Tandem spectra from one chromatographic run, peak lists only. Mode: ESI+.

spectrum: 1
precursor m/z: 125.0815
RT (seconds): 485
125.0829 <1000>
84.0540 <73>
83.0671 <77>

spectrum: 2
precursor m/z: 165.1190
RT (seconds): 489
138.0628 <53>
131.0731 <66>
124.0867 <1000>
122.0856 <91>
91.0539 <69>
83.0588 <69>
82.0639 <72>

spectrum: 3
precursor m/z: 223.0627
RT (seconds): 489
223.0643 <1000>
210.0101 <105>
209.0101 <514>
208.0367 <100>
207.0304 <414>
205.1917 <114>
200.9730 <405>
182.1269 <148>
179.0761 <143>
177.9539 <229>
174.9862 <119>
156.9830 <357>
155.9718 <133>
149.1341 <162>
147.1157 <124>
140.9366 <109>
127.0700 <129>
102.9407 <133>

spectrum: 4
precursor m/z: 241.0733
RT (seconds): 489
225.0415 <550>
199.0948 <550>
156.0856 <1000>
99.1190 <675>
85.1012 <450>

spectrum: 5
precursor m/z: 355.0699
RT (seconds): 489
353.2766 <73>
350.2935 <68>
349.3145 <73>
333.3039 <66>
332.3037 <107>
331.3017 <1000>
314.3038 <83>
313.2896 <176>
295.2911 <96>
273.1524 <64>
155.1779 <50>
147.0895 <78>
125.1296 <69>
101.0737 <50>
95.0090 <69>
77.0057 <83>
76.0315 <59>
75.0266 <50>

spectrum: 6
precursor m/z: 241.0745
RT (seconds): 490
170.1736 <407>
165.1644 <610>
99.1149 <1000>
85.1025 <966>

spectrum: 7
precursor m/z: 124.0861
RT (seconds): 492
124.0862 <1000>
83.0606 <10>

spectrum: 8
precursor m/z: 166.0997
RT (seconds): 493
166.0971 <1000>
149.0736 <28>
148.0822 <67>
147.0563 <34>
143.9748 <43>
125.0708 <78>
124.0862 <575>
124.0516 <49>
123.0780 <38>
84.0423 <37>

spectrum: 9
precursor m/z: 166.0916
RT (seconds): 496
154.1658 <62>
148.0889 <54>
142.9640 <107>
125.0728 <72>
124.0874 <1000>
123.0956 <62>
122.8645 <43>
96.0558 <54>
84.0462 <220>
83.0625 <70>
82.0629 <70>

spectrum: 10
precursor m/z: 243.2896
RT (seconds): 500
243.2872 <1000>
182.9651 <295>
85.1005 <628>

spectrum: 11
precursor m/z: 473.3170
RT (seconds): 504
471.3284 <1000>
418.2696 <99>
417.2503 <335>
417.2112 <261>
411.6855 <118>
372.0749 <118>
361.1927 <975>
329.1398 <124>
305.1294 <143>
264.8364 <199>
249.0686 <124>
221.1037 <192>
189.1652 <155>
173.0354 <230>
168.9943 <137>
155.0219 <168>
75.0257 <137>

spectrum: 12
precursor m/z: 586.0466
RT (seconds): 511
586.0464 <1000>
583.4047 <87>
559.0218 <161>
558.0248 <510>
540.0090 <90>
537.9378 <142>
534.3317 <81>
496.0146 <81>
495.6665 <90>
455.9974 <90>
455.9502 <84>
413.9661 <161>
396.3456 <81>
309.9530 <145>
254.9228 <77>
246.9128 <90>
229.1942 <100>
170.9663 <87>

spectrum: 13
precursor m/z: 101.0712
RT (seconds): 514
101.0696 <1000>
85.0293 <27>

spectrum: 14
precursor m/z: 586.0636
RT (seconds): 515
582.8799 <206>
559.0120 <243>
558.0123 <1000>
557.8900 <147>
476.0135 <372>
455.9890 <197>
393.9677 <128>
319.2213 <142>
267.9523 <119>
263.9557 <124>
262.9342 <128>
245.9348 <184>
229.9841 <138>
223.9396 <147>
193.0735 <138>
155.0964 <165>
127.9909 <128>
87.0459 <119>

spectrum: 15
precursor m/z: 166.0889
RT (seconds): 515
150.0681 <53>
148.0845 <45>
142.9645 <48>
125.0882 <65>
125.0703 <67>
124.0855 <1000>
85.0388 <45>
84.0452 <90>
83.0600 <43>

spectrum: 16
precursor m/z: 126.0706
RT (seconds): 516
124.0862 <1000>
116.9744 <571>

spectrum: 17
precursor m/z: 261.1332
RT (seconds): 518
261.1313 <1000>
216.1196 <95>
175.0751 <65>
107.0724 <71>
103.0514 <114>

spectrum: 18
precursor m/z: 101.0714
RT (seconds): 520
101.0708 <1000>
83.0219 <47>

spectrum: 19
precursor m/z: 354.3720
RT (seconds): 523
354.3773 <1000>
352.8541 <44>
352.6685 <47>
329.8592 <68>
313.0931 <70>
308.8959 <47>
294.9360 <52>
289.2542 <75>
284.2974 <52>
282.2114 <57>
189.1078 <78>
173.0946 <83>
166.9748 <88>
159.0446 <73>
89.0592 <60>

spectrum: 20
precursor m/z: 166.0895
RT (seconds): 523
142.9647 <50>
125.0871 <85>
125.0723 <98>
124.0868 <1000>
86.8671 <68>
84.0442 <91>

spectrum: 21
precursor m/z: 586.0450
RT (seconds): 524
586.0483 <1000>
583.8719 <87>
583.3710 <65>
561.0480 <55>
559.0239 <123>
558.0226 <678>
455.9920 <139>
393.9753 <65>
391.9734 <62>
284.8093 <55>
245.9399 <111>
243.9398 <113>
190.8958 <53>
189.1112 <75>
168.0776 <53>
168.0022 <58>
149.1365 <94>
111.0556 <75>

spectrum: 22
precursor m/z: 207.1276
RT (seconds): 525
207.1246 <1000>
188.0794 <81>
168.0743 <109>
166.0957 <72>
165.1116 <623>
150.0725 <72>
149.1055 <50>
149.0655 <131>
148.0874 <399>
124.0887 <146>
109.0587 <81>

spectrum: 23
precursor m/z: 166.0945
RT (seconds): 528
166.0974 <1000>
148.0884 <113>
125.0919 <36>
124.0872 <861>

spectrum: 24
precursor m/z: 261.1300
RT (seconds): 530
261.1284 <1000>
233.1056 <60>
217.1219 <69>
191.0945 <111>

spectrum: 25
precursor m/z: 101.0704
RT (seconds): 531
101.0711 <1000>
84.0402 <58>
83.0377 <69>

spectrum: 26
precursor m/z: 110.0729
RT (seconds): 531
110.0714 <1000>
106.0177 <109>
84.0620 <50>

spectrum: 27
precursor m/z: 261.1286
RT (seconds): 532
261.1296 <1000>
241.8596 <69>
221.0992 <74>
219.8589 <66>
205.0415 <66>
175.1119 <71>
166.0923 <86>
164.0740 <48>
134.0734 <86>
80.9500 <46>

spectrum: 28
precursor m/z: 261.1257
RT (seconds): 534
261.1271 <1000>
232.1587 <70>
231.8966 <49>
179.1202 <47>
167.0768 <52>
164.0356 <54>
161.0961 <49>
159.0476 <54>
134.0514 <67>

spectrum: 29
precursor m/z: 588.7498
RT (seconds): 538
587.0538 <293>
586.0481 <460>
558.0181 <1000>
476.0028 <268>
413.9723 <218>
373.9792 <117>
273.8881 <138>
267.1731 <176>
251.1246 <138>
246.9178 <109>
226.9774 <134>
203.9930 <109>
185.9457 <105>
177.1293 <105>
175.1345 <121>
117.0919 <230>
99.0863 <138>
81.0284 <193>

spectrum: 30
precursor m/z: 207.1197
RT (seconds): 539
207.1209 <1000>
189.1230 <77>
167.1451 <66>
166.0959 <201>
165.1131 <267>
162.0535 <66>
150.1331 <50>
150.0629 <88>
149.0889 <151>
148.0845 <284>
124.0904 <160>
105.0397 <107>

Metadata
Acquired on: maXis
Study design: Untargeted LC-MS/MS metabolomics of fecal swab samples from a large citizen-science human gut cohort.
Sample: run type: blank
Data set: AmericanGut3K dataset
